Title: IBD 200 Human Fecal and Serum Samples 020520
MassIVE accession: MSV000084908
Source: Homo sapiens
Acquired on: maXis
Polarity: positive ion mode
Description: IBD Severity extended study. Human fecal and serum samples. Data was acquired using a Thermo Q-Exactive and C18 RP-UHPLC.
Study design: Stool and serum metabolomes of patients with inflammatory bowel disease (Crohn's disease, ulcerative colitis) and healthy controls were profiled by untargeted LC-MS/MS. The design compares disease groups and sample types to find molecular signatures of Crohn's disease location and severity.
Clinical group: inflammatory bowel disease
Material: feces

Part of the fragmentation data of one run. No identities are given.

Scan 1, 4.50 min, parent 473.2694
• mz=133.079 int=100
• mz=89.055 int=87
• mz=177.105 int=71
• mz=144.069 int=36
• mz=124.075 int=35
• mz=102.063 int=30
• mz=166.081 int=27
• mz=73.024 int=15
• mz=146.087 int=14
• mz=137.058 int=14
• mz=303.159 int=13
• mz=188.096 int=12
• mz=232.120 int=11
• mz=221.129 int=11
• mz=437.221 int=10
• mz=80.050 int=10
• mz=155.093 int=10
• mz=393.196 int=10

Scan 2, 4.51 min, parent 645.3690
• mz=133.079 int=100
• mz=89.055 int=60
• mz=177.103 int=53
• mz=166.081 int=51
• mz=144.069 int=49
• mz=188.094 int=31
• mz=124.074 int=28
• mz=102.063 int=22
• mz=146.085 int=19
• mz=210.106 int=17
• mz=221.127 int=17
• mz=232.118 int=16
• mz=643.666 int=15
• mz=643.332 int=14
• mz=155.090 int=13
• mz=87.039 int=12
• mz=80.050 int=10
• mz=168.099 int=8

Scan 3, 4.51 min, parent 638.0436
• mz=133.078 int=100
• mz=177.103 int=63
• mz=89.054 int=42
• mz=124.074 int=30
• mz=155.091 int=29
• mz=188.093 int=20
• mz=199.116 int=19
• mz=102.062 int=19
• mz=221.128 int=18
• mz=166.081 int=15
• mz=144.069 int=15
• mz=210.106 int=13
• mz=146.086 int=12
• mz=265.154 int=11
• mz=87.038 int=10
• mz=168.097 int=9
• mz=232.120 int=9
• mz=80.050 int=9

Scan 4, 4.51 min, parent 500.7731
• mz=133.078 int=100
• mz=89.055 int=86
• mz=177.103 int=71
• mz=144.069 int=60
• mz=499.250 int=57
• mz=166.081 int=54
• mz=102.062 int=44
• mz=124.074 int=32
• mz=188.093 int=26
• mz=221.128 int=23
• mz=146.087 int=19
• mz=481.242 int=17
• mz=210.105 int=16
• mz=80.050 int=15
• mz=137.055 int=14
• mz=232.117 int=14
• mz=254.130 int=13
• mz=393.193 int=11

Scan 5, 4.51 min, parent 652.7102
• mz=133.078 int=100
• mz=177.103 int=55
• mz=89.054 int=38
• mz=166.081 int=24
• mz=221.128 int=22
• mz=124.074 int=21
• mz=144.069 int=21
• mz=146.086 int=17
• mz=102.062 int=15
• mz=155.091 int=15
• mz=199.116 int=14
• mz=188.093 int=12
• mz=210.107 int=10
• mz=168.099 int=9
• mz=243.139 int=9
• mz=265.152 int=8
• mz=80.049 int=8
• mz=175.086 int=7

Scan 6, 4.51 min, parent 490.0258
• mz=133.079 int=100
• mz=89.054 int=62
• mz=102.062 int=46
• mz=177.103 int=40
• mz=124.074 int=37
• mz=80.050 int=22
• mz=73.024 int=18
• mz=155.091 int=16
• mz=144.069 int=15
• mz=166.081 int=14
• mz=488.244 int=12
• mz=146.088 int=10
• mz=87.039 int=10
• mz=221.127 int=9
• mz=134.082 int=9
• mz=137.055 int=7
• mz=168.099 int=6
• mz=188.092 int=6

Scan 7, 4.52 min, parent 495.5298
• mz=133.079 int=100
• mz=89.055 int=72
• mz=177.104 int=45
• mz=144.069 int=42
• mz=124.073 int=41
• mz=102.062 int=31
• mz=166.082 int=26
• mz=80.050 int=18
• mz=221.126 int=16
• mz=188.093 int=16
• mz=146.085 int=14
• mz=210.106 int=14
• mz=73.025 int=11
• mz=131.062 int=11
• mz=232.117 int=10
• mz=87.039 int=10
• mz=175.085 int=10
• mz=414.322 int=10

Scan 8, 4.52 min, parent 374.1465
• mz=356.126 int=100
• mz=243.045 int=48
• mz=231.046 int=23
• mz=357.127 int=17
• mz=230.037 int=13
• mz=244.050 int=11
• mz=215.014 int=8
• mz=232.049 int=7
• mz=300.063 int=7
• mz=272.067 int=6
• mz=295.082 int=6

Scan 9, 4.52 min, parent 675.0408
• mz=133.079 int=100
• mz=89.054 int=45
• mz=144.069 int=44
• mz=177.102 int=43
• mz=166.082 int=39
• mz=188.093 int=31
• mz=672.681 int=26
• mz=221.127 int=24
• mz=210.106 int=24
• mz=673.017 int=23
• mz=232.120 int=21
• mz=102.062 int=18
• mz=254.130 int=18
• mz=673.352 int=16
• mz=155.091 int=16
• mz=124.074 int=13
• mz=146.086 int=12
• mz=199.114 int=12

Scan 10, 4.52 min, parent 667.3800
• mz=133.079 int=100
• mz=177.103 int=56
• mz=89.055 int=43
• mz=155.090 int=22
• mz=124.074 int=22
• mz=188.093 int=21
• mz=144.069 int=20
• mz=166.081 int=20
• mz=221.129 int=19
• mz=102.062 int=16
• mz=146.085 int=16
• mz=199.115 int=15
• mz=232.117 int=14
• mz=87.039 int=9
• mz=210.107 int=9
• mz=175.086 int=8
• mz=265.153 int=8
• mz=168.098 int=8

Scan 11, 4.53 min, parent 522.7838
• mz=521.269 int=100
• mz=133.081 int=57
• mz=89.056 int=48
• mz=177.105 int=35
• mz=166.083 int=35
• mz=144.071 int=25
• mz=188.095 int=22
• mz=210.108 int=13
• mz=124.075 int=13
• mz=221.130 int=12
• mz=232.120 int=11
• mz=520.017 int=11
• mz=102.064 int=11
• mz=254.136 int=10
• mz=80.050 int=9
• mz=137.058 int=9
• mz=146.089 int=8
• mz=393.197 int=7

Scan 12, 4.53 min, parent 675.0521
• mz=133.080 int=100
• mz=177.105 int=61
• mz=144.070 int=60
• mz=89.056 int=58
• mz=166.083 int=50
• mz=188.096 int=43
• mz=221.130 int=27
• mz=232.120 int=24
• mz=210.108 int=21
• mz=124.075 int=21
• mz=155.093 int=20
• mz=672.692 int=17
• mz=199.116 int=13
• mz=146.087 int=12
• mz=102.062 int=11
• mz=117.086 int=10
• mz=673.020 int=10
• mz=131.065 int=8

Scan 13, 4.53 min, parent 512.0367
• mz=133.080 int=100
• mz=89.056 int=66
• mz=177.105 int=43
• mz=124.075 int=37
• mz=102.063 int=35
• mz=144.071 int=29
• mz=166.083 int=22
• mz=510.264 int=20
• mz=221.131 int=17
• mz=188.095 int=17
• mz=80.050 int=17
• mz=510.514 int=16
• mz=146.088 int=12
• mz=155.093 int=10
• mz=87.040 int=10
• mz=73.025 int=10
• mz=210.108 int=9
• mz=137.057 int=8

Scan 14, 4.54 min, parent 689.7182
• mz=133.080 int=100
• mz=144.071 int=64
• mz=89.056 int=57
• mz=177.105 int=55
• mz=166.083 int=54
• mz=188.096 int=46
• mz=210.108 int=28
• mz=221.131 int=26
• mz=124.074 int=24
• mz=232.121 int=23
• mz=146.087 int=20
• mz=687.702 int=19
• mz=688.036 int=16
• mz=102.063 int=16
• mz=687.366 int=15
• mz=87.040 int=13
• mz=254.132 int=12
• mz=117.086 int=10

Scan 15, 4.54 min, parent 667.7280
• mz=133.080 int=100
• mz=177.105 int=70
• mz=89.055 int=46
• mz=124.075 int=35
• mz=155.092 int=27
• mz=221.131 int=27
• mz=102.063 int=24
• mz=146.088 int=22
• mz=166.084 int=20
• mz=199.118 int=18
• mz=144.070 int=15
• mz=80.051 int=13
• mz=188.095 int=13
• mz=210.108 int=11
• mz=254.132 int=10
• mz=87.041 int=10
• mz=265.153 int=10
• mz=175.089 int=8

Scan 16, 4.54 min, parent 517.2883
• mz=133.080 int=100
• mz=89.056 int=75
• mz=177.105 int=57
• mz=144.071 int=44
• mz=124.075 int=38
• mz=166.083 int=34
• mz=102.063 int=27
• mz=188.096 int=23
• mz=146.088 int=19
• mz=210.109 int=16
• mz=221.132 int=14
• mz=80.051 int=12
• mz=155.092 int=12
• mz=73.026 int=11
• mz=232.121 int=11
• mz=168.100 int=10
• mz=87.040 int=10
• mz=393.198 int=9

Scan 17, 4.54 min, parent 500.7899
• mz=133.080 int=100
• mz=89.056 int=76
• mz=177.105 int=46
• mz=102.063 int=41
• mz=124.075 int=35
• mz=144.071 int=20
• mz=80.052 int=17
• mz=73.026 int=14
• mz=166.083 int=14
• mz=221.130 int=13
• mz=146.089 int=12
• mz=155.094 int=11
• mz=87.040 int=10
• mz=175.090 int=9
• mz=111.066 int=7
• mz=168.101 int=5
• mz=188.096 int=5
• mz=499.254 int=5

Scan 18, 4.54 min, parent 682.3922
• mz=133.080 int=100
• mz=177.105 int=58
• mz=89.056 int=42
• mz=221.129 int=26
• mz=155.092 int=26
• mz=124.075 int=23
• mz=102.063 int=17
• mz=188.095 int=17
• mz=146.088 int=16
• mz=199.119 int=16
• mz=166.083 int=15
• mz=87.040 int=13
• mz=254.131 int=12
• mz=144.070 int=11
• mz=232.122 int=11
• mz=265.153 int=10
• mz=243.142 int=10
• mz=168.100 int=8

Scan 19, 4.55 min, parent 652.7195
• mz=133.081 int=100
• mz=177.104 int=55
• mz=89.056 int=45
• mz=155.093 int=28
• mz=124.075 int=28
• mz=199.116 int=22
• mz=166.080 int=19
• mz=146.089 int=18
• mz=102.063 int=16
• mz=221.132 int=14
• mz=131.066 int=11
• mz=188.094 int=10
• mz=210.110 int=10
• mz=254.133 int=9
• mz=168.100 int=9
• mz=144.072 int=9
• mz=142.084 int=8
• mz=178.106 int=7

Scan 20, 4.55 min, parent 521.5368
• mz=133.080 int=100
• mz=89.056 int=60
• mz=177.105 int=48
• mz=102.063 int=41
• mz=124.076 int=29
• mz=144.071 int=26
• mz=166.084 int=23
• mz=188.096 int=17
• mz=146.087 int=16
• mz=80.051 int=16
• mz=221.130 int=14
• mz=155.093 int=11
• mz=87.040 int=10
• mz=73.024 int=9
• mz=210.109 int=7
• mz=190.113 int=7
• mz=520.013 int=6
• mz=232.120 int=6

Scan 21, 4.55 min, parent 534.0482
• mz=133.082 int=100
• mz=89.057 int=74
• mz=177.108 int=53
• mz=532.284 int=38
• mz=144.073 int=37
• mz=532.535 int=37
• mz=166.087 int=34
• mz=124.077 int=31
• mz=102.064 int=29
• mz=146.090 int=23
• mz=188.098 int=21
• mz=221.133 int=19
• mz=87.042 int=15
• mz=210.112 int=14
• mz=80.052 int=12
• mz=155.094 int=10
• mz=73.027 int=9
• mz=232.125 int=8

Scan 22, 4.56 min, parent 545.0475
• mz=545.045 int=100
• mz=543.290 int=23
• mz=543.541 int=22
• mz=133.082 int=17
• mz=89.057 int=14
• mz=177.108 int=11
• mz=144.073 int=11
• mz=166.087 int=10
• mz=188.099 int=8
• mz=124.077 int=4
• mz=210.111 int=4
• mz=102.064 int=4
• mz=232.125 int=3
• mz=221.134 int=3
• mz=254.139 int=2
• mz=137.059 int=2
• mz=146.090 int=2
• mz=481.254 int=2

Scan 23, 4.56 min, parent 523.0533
• mz=133.082 int=100
• mz=89.057 int=62
• mz=177.108 int=38
• mz=102.064 int=32
• mz=124.077 int=31
• mz=144.073 int=18
• mz=146.090 int=16
• mz=80.053 int=15
• mz=166.086 int=14
• mz=155.095 int=13
• mz=221.133 int=10
• mz=188.099 int=9
• mz=521.274 int=8
• mz=87.042 int=8
• mz=521.529 int=7
• mz=73.026 int=7
• mz=175.091 int=6
• mz=210.112 int=6

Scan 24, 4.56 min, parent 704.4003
• mz=133.082 int=100
• mz=177.108 int=73
• mz=188.099 int=51
• mz=89.057 int=49
• mz=144.073 int=47
• mz=166.085 int=38
• mz=124.078 int=26
• mz=210.110 int=24
• mz=232.123 int=23
• mz=155.095 int=22
• mz=102.064 int=21
• mz=221.131 int=21
• mz=276.150 int=15
• mz=644.007 int=15
• mz=254.138 int=13
• mz=265.158 int=13
• mz=702.387 int=13
• mz=175.091 int=12

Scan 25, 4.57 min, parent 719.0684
• mz=719.066 int=100
• mz=133.083 int=80
• mz=177.108 int=52
• mz=89.057 int=41
• mz=166.087 int=39
• mz=188.098 int=37
• mz=144.073 int=23
• mz=221.134 int=22
• mz=155.095 int=21
• mz=232.125 int=20
• mz=210.111 int=18
• mz=254.138 int=15
• mz=265.158 int=15
• mz=124.077 int=13
• mz=717.069 int=11
• mz=199.120 int=9
• mz=146.089 int=9
• mz=102.064 int=8

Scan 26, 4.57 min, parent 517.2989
• mz=133.082 int=100
• mz=89.057 int=66
• mz=177.109 int=59
• mz=124.078 int=32
• mz=102.064 int=29
• mz=144.073 int=28
• mz=80.052 int=26
• mz=73.026 int=22
• mz=166.086 int=21
• mz=221.136 int=19
• mz=146.091 int=15
• mz=155.096 int=14
• mz=188.099 int=11
• mz=210.110 int=10
• mz=168.103 int=10
• mz=87.042 int=9
• mz=175.087 int=9
• mz=131.068 int=8

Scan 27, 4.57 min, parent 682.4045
• mz=133.082 int=100
• mz=177.108 int=66
• mz=124.077 int=35
• mz=89.057 int=35
• mz=221.135 int=33
• mz=146.089 int=23
• mz=199.121 int=23
• mz=102.065 int=19
• mz=175.089 int=17
• mz=117.088 int=12
• mz=166.085 int=11
• mz=254.138 int=10
• mz=210.112 int=10
• mz=243.150 int=8
• mz=87.041 int=8
• mz=155.094 int=7
• mz=353.214 int=7
• mz=188.101 int=7

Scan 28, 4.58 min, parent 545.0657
• mz=133.083 int=100
• mz=89.058 int=63
• mz=177.109 int=54
• mz=124.078 int=43
• mz=102.066 int=40
• mz=166.087 int=24
• mz=146.091 int=21
• mz=80.053 int=19
• mz=155.096 int=16
• mz=221.134 int=14
• mz=188.101 int=13
• mz=144.075 int=12
• mz=543.547 int=12
• mz=210.113 int=11
• mz=543.294 int=11
• mz=87.042 int=11
• mz=73.027 int=11
• mz=168.104 int=7

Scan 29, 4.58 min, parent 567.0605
• mz=567.063 int=100
• mz=133.083 int=19
• mz=565.560 int=17
• mz=565.307 int=17
• mz=144.074 int=15
• mz=89.058 int=14
• mz=166.087 int=12
• mz=177.109 int=11
• mz=188.101 int=8
• mz=210.113 int=6
• mz=102.066 int=5
• mz=232.127 int=4
• mz=124.078 int=4
• mz=221.136 int=3
• mz=146.091 int=3
• mz=276.154 int=2
• mz=265.161 int=2
• mz=175.091 int=2

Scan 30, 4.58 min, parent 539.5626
• mz=133.084 int=100
• mz=89.058 int=82
• mz=177.110 int=59
• mz=124.078 int=44
• mz=102.066 int=33
• mz=144.074 int=31
• mz=166.087 int=29
• mz=188.101 int=19
• mz=221.134 int=13
• mz=80.053 int=13
• mz=73.027 int=12
• mz=168.103 int=12
• mz=146.091 int=12
• mz=210.115 int=10
• mz=155.096 int=10
• mz=131.067 int=10
• mz=87.042 int=9
• mz=232.129 int=9

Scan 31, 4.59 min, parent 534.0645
• mz=133.083 int=100
• mz=89.058 int=51
• mz=177.109 int=40
• mz=102.066 int=33
• mz=124.078 int=31
• mz=80.053 int=20
• mz=146.090 int=20
• mz=144.074 int=17
• mz=166.087 int=16
• mz=155.097 int=13
• mz=87.042 int=11
• mz=221.135 int=10
• mz=73.027 int=9
• mz=175.091 int=7
• mz=168.103 int=7
• mz=199.122 int=7
• mz=210.113 int=6
• mz=134.085 int=6

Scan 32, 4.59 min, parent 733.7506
• mz=133.083 int=100
• mz=177.110 int=73
• mz=644.007 int=69
• mz=89.058 int=69
• mz=733.747 int=67
• mz=144.074 int=60
• mz=188.100 int=56
• mz=166.087 int=49
• mz=210.113 int=31
• mz=221.136 int=29
• mz=232.128 int=19
• mz=199.123 int=19
• mz=124.078 int=17
• mz=265.162 int=14
• mz=155.096 int=14
• mz=731.740 int=13
• mz=146.091 int=12
• mz=175.091 int=12

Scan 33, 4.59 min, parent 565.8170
• mz=133.084 int=100
• mz=177.110 int=55
• mz=89.058 int=54
• mz=124.078 int=32
• mz=102.065 int=30
• mz=144.074 int=29
• mz=166.087 int=26
• mz=221.136 int=18
• mz=146.091 int=18
• mz=188.100 int=16
• mz=155.096 int=13
• mz=80.053 int=13
• mz=232.126 int=10
• mz=210.114 int=10
• mz=73.027 int=10
• mz=168.103 int=8
• mz=87.042 int=7
• mz=175.091 int=7

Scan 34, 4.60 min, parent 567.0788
• mz=133.083 int=100
• mz=89.058 int=57
• mz=177.110 int=56
• mz=102.065 int=33
• mz=124.078 int=30
• mz=146.091 int=27
• mz=155.096 int=21
• mz=144.074 int=21
• mz=166.088 int=19
• mz=188.100 int=15
• mz=80.053 int=14
• mz=221.135 int=13
• mz=87.043 int=10
• mz=210.113 int=10
• mz=73.027 int=9
• mz=199.122 int=9
• mz=232.126 int=9
• mz=565.559 int=9

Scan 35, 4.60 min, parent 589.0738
• mz=589.076 int=100
• mz=133.083 int=25
• mz=177.109 int=19
• mz=587.573 int=19
• mz=144.075 int=16
• mz=89.058 int=16
• mz=166.087 int=16
• mz=587.321 int=16
• mz=188.100 int=11
• mz=124.078 int=8
• mz=210.114 int=8
• mz=232.125 int=7
• mz=221.134 int=6
• mz=102.066 int=5
• mz=254.140 int=5
• mz=146.091 int=5
• mz=581.810 int=3
• mz=168.104 int=2

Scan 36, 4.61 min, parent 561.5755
• mz=133.083 int=100
• mz=89.058 int=67
• mz=177.109 int=65
• mz=124.078 int=38
• mz=144.075 int=35
• mz=102.066 int=33
• mz=166.087 int=31
• mz=188.100 int=23
• mz=210.113 int=22
• mz=221.136 int=21
• mz=155.096 int=20
• mz=146.091 int=18
• mz=80.053 int=16
• mz=87.042 int=13
• mz=168.104 int=12
• mz=254.138 int=10
• mz=437.237 int=9
• mz=199.123 int=9

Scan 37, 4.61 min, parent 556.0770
• mz=133.084 int=100
• mz=89.058 int=57
• mz=177.109 int=46
• mz=102.065 int=42
• mz=124.078 int=32
• mz=146.091 int=19
• mz=155.096 int=17
• mz=80.053 int=15
• mz=166.087 int=14
• mz=144.074 int=13
• mz=188.101 int=10
• mz=87.042 int=9
• mz=73.027 int=8
• mz=221.136 int=7
• mz=199.122 int=5
• mz=134.087 int=5
• mz=175.091 int=4
• mz=168.105 int=4

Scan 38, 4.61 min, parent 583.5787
• mz=133.083 int=100
• mz=177.110 int=52
• mz=89.058 int=47
• mz=166.087 int=39
• mz=144.074 int=39
• mz=124.078 int=33
• mz=188.100 int=23
• mz=102.066 int=22
• mz=210.113 int=19
• mz=146.092 int=18
• mz=221.134 int=17
• mz=155.096 int=15
• mz=80.053 int=12
• mz=232.127 int=12
• mz=254.141 int=9
• mz=134.087 int=8
• mz=168.104 int=8
• mz=87.042 int=8

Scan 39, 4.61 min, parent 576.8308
• mz=133.083 int=100
• mz=89.058 int=55
• mz=177.109 int=48
• mz=124.078 int=35
• mz=102.066 int=33
• mz=144.074 int=21
• mz=155.096 int=17
• mz=146.091 int=16
• mz=166.087 int=15
• mz=80.053 int=13
• mz=221.136 int=13
• mz=188.100 int=12
• mz=87.043 int=10
• mz=73.027 int=9
• mz=210.114 int=9
• mz=134.087 int=8
• mz=232.127 int=7
• mz=168.104 int=6

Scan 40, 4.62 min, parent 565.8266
• mz=133.083 int=100
• mz=89.058 int=53
• mz=177.109 int=52
• mz=124.078 int=38
• mz=102.065 int=28
• mz=146.091 int=21
• mz=221.136 int=18
• mz=144.075 int=18
• mz=166.087 int=17
• mz=155.097 int=14
• mz=188.099 int=13
• mz=80.053 int=12
• mz=73.027 int=10
• mz=210.114 int=10
• mz=87.042 int=8
• mz=131.067 int=8
• mz=168.105 int=7
• mz=175.092 int=7

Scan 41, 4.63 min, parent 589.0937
• mz=133.075 int=100
• mz=177.098 int=45
• mz=89.053 int=42
• mz=124.071 int=34
• mz=102.059 int=27
• mz=155.087 int=20
• mz=221.122 int=19
• mz=146.082 int=18
• mz=166.077 int=17
• mz=144.065 int=17
• mz=188.089 int=13
• mz=80.048 int=10
• mz=87.037 int=8
• mz=168.094 int=8
• mz=210.101 int=8
• mz=73.023 int=7
• mz=131.060 int=7
• mz=232.113 int=6

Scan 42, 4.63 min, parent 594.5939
• mz=133.075 int=100
• mz=177.098 int=56
• mz=89.052 int=55
• mz=144.065 int=38
• mz=166.077 int=37
• mz=124.070 int=35
• mz=188.088 int=25
• mz=102.059 int=25
• mz=146.082 int=22
• mz=221.122 int=20
• mz=210.100 int=19
• mz=155.087 int=14
• mz=232.112 int=14
• mz=80.048 int=9
• mz=87.037 int=8
• mz=254.124 int=8
• mz=168.093 int=8
• mz=175.080 int=8

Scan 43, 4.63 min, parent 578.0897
• mz=133.075 int=100
• mz=177.099 int=66
• mz=124.070 int=50
• mz=89.053 int=48
• mz=102.059 int=27
• mz=146.082 int=27
• mz=155.087 int=20
• mz=144.065 int=18
• mz=221.122 int=17
• mz=87.037 int=11
• mz=168.094 int=11
• mz=166.077 int=10
• mz=199.112 int=9
• mz=73.022 int=9
• mz=188.089 int=9
• mz=80.048 int=8
• mz=210.101 int=6
• mz=134.079 int=6

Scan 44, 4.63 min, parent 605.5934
• mz=133.075 int=100
• mz=89.053 int=56
• mz=177.098 int=54
• mz=166.077 int=34
• mz=144.066 int=32
• mz=124.071 int=30
• mz=188.089 int=28
• mz=102.059 int=22
• mz=210.100 int=19
• mz=221.121 int=16
• mz=146.082 int=15
• mz=155.087 int=14
• mz=232.113 int=14
• mz=168.094 int=10
• mz=254.124 int=9
• mz=87.037 int=8
• mz=80.048 int=8
• mz=199.109 int=7

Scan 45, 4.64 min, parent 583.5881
• mz=133.075 int=100
• mz=89.053 int=58
• mz=177.099 int=46
• mz=124.070 int=36
• mz=144.066 int=29
• mz=166.078 int=28
• mz=102.059 int=28
• mz=188.089 int=24
• mz=221.121 int=15
• mz=80.048 int=14
• mz=146.083 int=13
• mz=210.099 int=12
• mz=155.087 int=10
• mz=134.079 int=9
• mz=199.109 int=8
• mz=232.110 int=8
• mz=175.081 int=7
• mz=87.038 int=6

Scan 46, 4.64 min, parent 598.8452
• mz=133.075 int=100
• mz=89.052 int=56
• mz=177.099 int=55
• mz=124.071 int=36
• mz=102.059 int=25
• mz=146.082 int=23
• mz=155.086 int=20
• mz=144.066 int=17
• mz=221.122 int=17
• mz=166.077 int=14
• mz=188.089 int=14
• mz=80.048 int=12
• mz=87.037 int=12
• mz=168.094 int=10
• mz=210.100 int=10
• mz=73.022 int=8
• mz=199.110 int=8
• mz=117.081 int=7

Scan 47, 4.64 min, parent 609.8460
• mz=133.075 int=100
• mz=177.098 int=61
• mz=89.053 int=59
• mz=124.071 int=38
• mz=102.059 int=30
• mz=144.066 int=25
• mz=166.076 int=23
• mz=155.087 int=23
• mz=188.089 int=22
• mz=221.122 int=21
• mz=146.082 int=20
• mz=210.100 int=16
• mz=199.110 int=12
• mz=87.037 int=11
• mz=80.047 int=9
• mz=232.112 int=8
• mz=175.081 int=8
• mz=168.093 int=8

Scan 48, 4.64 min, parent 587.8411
• mz=133.075 int=100
• mz=89.052 int=53
• mz=177.098 int=45
• mz=102.059 int=41
• mz=124.070 int=39
• mz=146.082 int=18
• mz=155.086 int=16
• mz=166.077 int=15
• mz=144.065 int=14
• mz=188.088 int=13
• mz=80.048 int=13
• mz=221.122 int=11
• mz=87.037 int=10
• mz=168.094 int=7
• mz=73.023 int=6
• mz=199.110 int=5
• mz=117.082 int=5
• mz=232.113 int=5

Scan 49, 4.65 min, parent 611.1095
• mz=133.075 int=100
• mz=89.052 int=63
• mz=177.099 int=58
• mz=124.070 int=37
• mz=102.059 int=31
• mz=155.086 int=19
• mz=221.122 int=18
• mz=146.082 int=18
• mz=144.066 int=16
• mz=166.077 int=14
• mz=80.048 int=14
• mz=188.089 int=13
• mz=87.037 int=12
• mz=199.110 int=8
• mz=210.100 int=8
• mz=73.023 int=8
• mz=168.094 int=7
• mz=134.078 int=7

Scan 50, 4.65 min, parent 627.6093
• mz=133.075 int=100
• mz=177.098 int=57
• mz=89.052 int=52
• mz=144.065 int=41
• mz=166.077 int=35
• mz=188.089 int=33
• mz=124.070 int=29
• mz=102.059 int=26
• mz=221.122 int=21
• mz=146.082 int=19
• mz=232.112 int=18
• mz=210.101 int=17
• mz=155.087 int=16
• mz=254.124 int=11
• mz=80.048 int=10
• mz=199.110 int=10
• mz=87.036 int=9
• mz=131.060 int=9

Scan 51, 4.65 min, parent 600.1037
• mz=133.075 int=100
• mz=177.098 int=44
• mz=89.052 int=39
• mz=124.070 int=37
• mz=102.059 int=30
• mz=155.086 int=19
• mz=221.122 int=16
• mz=146.082 int=16
• mz=144.064 int=15
• mz=166.077 int=12
• mz=80.048 int=12
• mz=188.090 int=11
• mz=199.109 int=11
• mz=168.093 int=9
• mz=87.037 int=9
• mz=265.146 int=5
• mz=254.124 int=5
• mz=131.059 int=5

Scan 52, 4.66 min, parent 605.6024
• mz=133.075 int=100
• mz=89.052 int=58
• mz=177.099 int=58
• mz=124.070 int=36
• mz=102.059 int=34
• mz=144.065 int=32
• mz=221.121 int=24
• mz=166.077 int=24
• mz=188.089 int=23
• mz=146.081 int=18
• mz=232.112 int=16
• mz=210.100 int=16
• mz=155.086 int=16
• mz=87.037 int=10
• mz=254.123 int=10
• mz=80.048 int=10
• mz=131.058 int=9
• mz=134.078 int=7

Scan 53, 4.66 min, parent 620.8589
• mz=133.075 int=100
• mz=89.052 int=55
• mz=177.098 int=53
• mz=124.070 int=33
• mz=102.059 int=33
• mz=146.082 int=23
• mz=155.087 int=20
• mz=221.121 int=16
• mz=166.077 int=14
• mz=144.065 int=14
• mz=87.037 int=12
• mz=188.089 int=11
• mz=80.048 int=10
• mz=210.100 int=9
• mz=199.110 int=9
• mz=73.023 int=8
• mz=168.094 int=7
• mz=131.060 int=7

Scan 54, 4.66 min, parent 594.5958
• mz=133.075 int=100
• mz=89.052 int=50
• mz=177.098 int=47
• mz=124.070 int=38
• mz=102.059 int=34
• mz=188.088 int=28
• mz=166.076 int=19
• mz=210.102 int=16
• mz=144.066 int=15
• mz=221.121 int=14
• mz=146.081 int=14
• mz=155.087 int=13
• mz=80.048 int=11
• mz=87.038 int=11
• mz=168.093 int=10
• mz=232.112 int=8
• mz=592.255 int=8
• mz=131.061 int=7

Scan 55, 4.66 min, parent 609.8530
• mz=133.075 int=100
• mz=89.052 int=55
• mz=177.098 int=45
• mz=124.071 int=33
• mz=102.059 int=33
• mz=146.082 int=24
• mz=155.087 int=20
• mz=80.048 int=16
• mz=144.066 int=16
• mz=166.078 int=11
• mz=221.122 int=11
• mz=168.093 int=10
• mz=87.037 int=10
• mz=188.089 int=7
• mz=73.024 int=7
• mz=131.059 int=6
• mz=199.109 int=6
• mz=265.147 int=5

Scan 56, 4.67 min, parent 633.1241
• mz=133.086 int=100
• mz=177.113 int=58
• mz=89.060 int=49
• mz=124.080 int=32
• mz=102.067 int=27
• mz=146.094 int=22
• mz=221.139 int=20
• mz=155.099 int=19
• mz=166.091 int=14
• mz=87.044 int=13
• mz=144.077 int=12
• mz=188.105 int=11
• mz=199.126 int=11
• mz=168.107 int=9
• mz=80.054 int=8
• mz=210.118 int=8
• mz=117.091 int=7
• mz=134.089 int=7

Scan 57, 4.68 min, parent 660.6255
• mz=133.086 int=100
• mz=177.112 int=59
• mz=89.060 int=52
• mz=166.090 int=40
• mz=144.077 int=35
• mz=188.104 int=31
• mz=210.117 int=26
• mz=124.081 int=23
• mz=221.139 int=23
• mz=146.094 int=21
• mz=232.131 int=19
• mz=102.067 int=18
• mz=155.100 int=16
• mz=254.145 int=13
• mz=168.107 int=12
• mz=199.125 int=10
• mz=265.165 int=9
• mz=175.096 int=9

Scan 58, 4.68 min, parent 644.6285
• mz=133.086 int=100
• mz=177.113 int=61
• mz=89.060 int=51
• mz=124.081 int=34
• mz=102.067 int=26
• mz=146.094 int=25
• mz=155.099 int=22
• mz=221.139 int=22
• mz=166.090 int=14
• mz=144.077 int=13
• mz=188.104 int=11
• mz=168.107 int=11
• mz=199.126 int=10
• mz=87.044 int=9
• mz=210.117 int=8
• mz=80.054 int=8
• mz=265.167 int=7
• mz=232.132 int=7

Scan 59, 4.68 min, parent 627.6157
• mz=133.086 int=100
• mz=177.112 int=44
• mz=89.059 int=40
• mz=124.080 int=33
• mz=102.068 int=30
• mz=166.090 int=24
• mz=144.077 int=24
• mz=146.093 int=18
• mz=188.104 int=16
• mz=221.138 int=14
• mz=155.100 int=12
• mz=210.115 int=10
• mz=168.107 int=9
• mz=87.044 int=8
• mz=111.073 int=7
• mz=80.055 int=7
• mz=190.121 int=7
• mz=73.028 int=7

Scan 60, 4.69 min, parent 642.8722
• mz=133.086 int=100
• mz=177.113 int=56
• mz=89.059 int=47
• mz=124.080 int=34
• mz=102.067 int=27
• mz=155.099 int=22
• mz=146.094 int=21
• mz=221.140 int=20
• mz=166.090 int=15
• mz=144.077 int=12
• mz=87.044 int=11
• mz=199.126 int=11
• mz=188.104 int=10
• mz=80.055 int=9
• mz=131.070 int=8
• mz=168.107 int=8
• mz=117.090 int=7
• mz=134.090 int=7

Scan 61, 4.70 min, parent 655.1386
• mz=133.087 int=100
• mz=177.115 int=68
• mz=89.061 int=39
• mz=124.082 int=37
• mz=155.101 int=29
• mz=102.069 int=26
• mz=221.143 int=23
• mz=146.096 int=22
• mz=199.129 int=17
• mz=80.055 int=14
• mz=144.079 int=14
• mz=166.093 int=13
• mz=188.106 int=12
• mz=168.109 int=12
• mz=87.045 int=12
• mz=265.169 int=8
• mz=655.137 int=8
• mz=210.120 int=7

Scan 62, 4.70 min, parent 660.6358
• mz=133.087 int=100
• mz=177.115 int=63
• mz=89.061 int=45
• mz=144.079 int=33
• mz=124.082 int=30
• mz=166.093 int=28
• mz=188.106 int=25
• mz=146.096 int=25
• mz=221.142 int=22
• mz=102.069 int=20
• mz=155.101 int=15
• mz=232.133 int=15
• mz=168.110 int=14
• mz=210.120 int=13
• mz=199.129 int=12
• mz=254.147 int=11
• mz=87.046 int=10
• mz=80.055 int=10

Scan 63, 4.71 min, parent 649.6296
• mz=133.087 int=100
• mz=177.115 int=56
• mz=89.060 int=52
• mz=124.082 int=30
• mz=102.068 int=30
• mz=144.079 int=25
• mz=146.095 int=23
• mz=166.093 int=22
• mz=188.106 int=19
• mz=155.102 int=16
• mz=221.140 int=15
• mz=80.056 int=14
• mz=210.119 int=11
• mz=232.135 int=10
• mz=199.126 int=10
• mz=87.044 int=10
• mz=265.170 int=9
• mz=168.109 int=9

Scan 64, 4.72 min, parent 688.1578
• mz=133.087 int=100
• mz=177.114 int=66
• mz=89.060 int=45
• mz=124.081 int=31
• mz=221.141 int=23
• mz=155.100 int=23
• mz=688.154 int=23
• mz=102.068 int=22
• mz=146.095 int=20
• mz=199.127 int=17
• mz=166.091 int=12
• mz=87.045 int=11
• mz=188.106 int=10
• mz=144.078 int=10
• mz=168.108 int=10
• mz=210.119 int=10
• mz=265.168 int=8
• mz=80.055 int=8

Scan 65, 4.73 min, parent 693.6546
• mz=133.087 int=100
• mz=177.114 int=73
• mz=89.060 int=47
• mz=124.082 int=29
• mz=166.091 int=28
• mz=188.105 int=28
• mz=146.095 int=26
• mz=221.141 int=25
• mz=144.078 int=25
• mz=210.120 int=24
• mz=155.101 int=20
• mz=102.068 int=20
• mz=232.132 int=17
• mz=199.128 int=17
• mz=254.145 int=13
• mz=87.044 int=10
• mz=168.109 int=10
• mz=243.154 int=9

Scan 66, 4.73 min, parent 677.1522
• mz=133.087 int=100
• mz=177.114 int=55
• mz=89.060 int=38
• mz=124.082 int=30
• mz=221.142 int=24
• mz=102.068 int=24
• mz=155.100 int=24
• mz=146.095 int=20
• mz=199.127 int=17
• mz=166.091 int=13
• mz=188.105 int=12
• mz=87.045 int=12
• mz=144.078 int=12
• mz=168.109 int=10
• mz=80.055 int=10
• mz=265.168 int=9
• mz=134.091 int=7
• mz=175.096 int=7

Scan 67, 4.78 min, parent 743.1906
• mz=133.090 int=100
• mz=177.119 int=67
• mz=89.063 int=40
• mz=221.147 int=31
• mz=124.084 int=25
• mz=146.099 int=25
• mz=102.071 int=23
• mz=155.105 int=21
• mz=199.133 int=21
• mz=168.113 int=17
• mz=265.175 int=14
• mz=117.095 int=12
• mz=87.048 int=11
• mz=144.083 int=11
• mz=175.101 int=10
• mz=166.096 int=10
• mz=243.162 int=9
• mz=131.074 int=8

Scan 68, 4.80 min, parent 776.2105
• mz=133.084 int=100
• mz=177.111 int=74
• mz=89.059 int=38
• mz=221.137 int=35
• mz=124.079 int=25
• mz=199.124 int=23
• mz=146.092 int=21
• mz=155.097 int=21
• mz=168.105 int=21
• mz=243.150 int=16
• mz=265.162 int=15
• mz=102.066 int=14
• mz=188.101 int=14
• mz=166.088 int=11
• mz=117.089 int=11
• mz=175.093 int=10
• mz=232.129 int=9
• mz=87.042 int=9

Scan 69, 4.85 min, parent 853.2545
• mz=133.082 int=100
• mz=177.107 int=68
• mz=89.057 int=43
• mz=221.133 int=35
• mz=199.120 int=22
• mz=265.159 int=22
• mz=155.095 int=21
• mz=146.089 int=17
• mz=124.077 int=15
• mz=117.087 int=13
• mz=166.086 int=12
• mz=131.066 int=12
• mz=309.184 int=11
• mz=168.103 int=11
• mz=232.125 int=10
• mz=175.092 int=10
• mz=188.099 int=10
• mz=102.065 int=9

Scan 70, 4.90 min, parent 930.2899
• mz=133.077 int=100
• mz=177.100 int=75
• mz=221.125 int=61
• mz=89.054 int=40
• mz=265.150 int=36
• mz=243.136 int=26
• mz=199.113 int=25
• mz=188.092 int=17
• mz=117.083 int=17
• mz=102.061 int=17
• mz=309.174 int=16
• mz=155.089 int=15
• mz=276.136 int=15
• mz=131.062 int=14
• mz=146.085 int=13
• mz=254.124 int=13
• mz=210.102 int=13
• mz=144.071 int=13

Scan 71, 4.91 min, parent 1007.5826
• mz=177.102 int=100
• mz=133.079 int=99
• mz=221.127 int=65
• mz=117.084 int=37
• mz=89.055 int=31
• mz=243.139 int=20
• mz=190.111 int=19
• mz=210.104 int=19
• mz=265.151 int=19
• mz=309.174 int=19
• mz=178.108 int=16
• mz=155.089 int=16
• mz=175.090 int=15
• mz=199.114 int=14
• mz=529.298 int=14
• mz=73.061 int=13
• mz=276.139 int=12
• mz=441.253 int=11

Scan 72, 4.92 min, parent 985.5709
• mz=177.103 int=100
• mz=133.079 int=79
• mz=221.126 int=49
• mz=265.151 int=39
• mz=243.138 int=37
• mz=131.061 int=24
• mz=146.087 int=19
• mz=168.095 int=18
• mz=232.118 int=18
• mz=199.115 int=16
• mz=190.109 int=14
• mz=309.169 int=14
• mz=188.092 int=13
• mz=144.068 int=12
• mz=89.055 int=11
• mz=353.198 int=11
• mz=254.134 int=11
• mz=442.253 int=10

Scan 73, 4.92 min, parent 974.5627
• mz=133.079 int=100
• mz=177.102 int=63
• mz=221.127 int=35
• mz=265.151 int=34
• mz=89.054 int=31
• mz=243.141 int=25
• mz=117.085 int=18
• mz=155.090 int=16
• mz=212.124 int=14
• mz=254.132 int=12
• mz=188.089 int=12
• mz=87.040 int=11
• mz=146.085 int=11
• mz=134.081 int=10
• mz=199.114 int=10
• mz=276.143 int=10
• mz=166.083 int=10
• mz=245.126 int=10

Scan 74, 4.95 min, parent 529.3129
• mz=133.081 int=100
• mz=89.057 int=60
• mz=102.064 int=55
• mz=177.106 int=50
• mz=124.076 int=47
• mz=146.089 int=30
• mz=80.052 int=28
• mz=144.072 int=20
• mz=221.132 int=19
• mz=166.084 int=19
• mz=73.026 int=18
• mz=87.041 int=16
• mz=155.094 int=14
• mz=188.099 int=12
• mz=168.102 int=10
• mz=210.110 int=8
• mz=525.281 int=7
• mz=437.229 int=7
